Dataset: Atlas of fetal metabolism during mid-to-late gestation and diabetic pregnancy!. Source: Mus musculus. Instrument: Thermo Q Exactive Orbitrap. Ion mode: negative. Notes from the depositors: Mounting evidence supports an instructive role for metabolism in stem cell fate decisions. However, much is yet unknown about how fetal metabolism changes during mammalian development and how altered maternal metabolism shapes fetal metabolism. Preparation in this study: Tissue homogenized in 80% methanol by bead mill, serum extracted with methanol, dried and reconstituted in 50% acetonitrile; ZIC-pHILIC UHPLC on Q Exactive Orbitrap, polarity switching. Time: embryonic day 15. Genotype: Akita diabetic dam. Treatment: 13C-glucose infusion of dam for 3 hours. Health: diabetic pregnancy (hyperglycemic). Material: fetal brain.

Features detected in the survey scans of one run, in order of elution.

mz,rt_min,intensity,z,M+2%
194.9049,25.30,1.5e4,-,-
184.9870,25.47,3.6e4,-,-
184.9369,25.47,2.9e4,-,-
166.0755,25.47,2.3e4,-,-
182.9982,25.53,2.6e4,-,-
166.0592,25.59,1.6e4,-,-
166.0290,25.66,2.4e4,-,-
94.9689,25.66,2.0e4,-,-
79.9555,25.72,2.8e4,-,-
182.9353,25.77,1.1e5,-,-
182.9871,25.77,9.1e4,-,-
94.9915,25.77,3.6e4,-,-
167.0525,25.77,1.7e4,-,-
182.9972,25.84,2.7e4,-,-
184.9667,25.89,6.5e4,-,-
182.9300,25.89,4.2e4,-,-
184.9521,25.95,2.8e4,-,-
182.8997,26.01,6.6e4,-,-
184.8951,26.07,4.0e4,-,-
166.0604,26.07,1.9e4,-,-
182.9873,26.19,9.0e4,-,-
182.9362,26.25,1.1e5,-,-
166.0747,26.25,1.9e4,-,-
77.0131,26.25,1.8e4,-,-
94.9694,26.25,1.7e4,-,-
166.1114,26.36,1.7e4,-,-
185.0286,26.54,2.4e4,-,-
182.9910,26.65,9.5e4,-,-
166.0767,26.65,2.5e4,1,-
167.0524,26.71,2.0e4,-,-
182.9370,26.83,1.1e5,-,-
184.9333,26.83,3.2e4,-,-
94.9694,26.83,1.4e4,-,-
167.0523,27.12,1.8e4,-,-
182.8994,27.18,8.6e4,-,-
182.9342,27.18,4.4e4,-,-
182.8993,27.71,7.9e4,-,-
182.9547,27.76,9.7e4,-,-
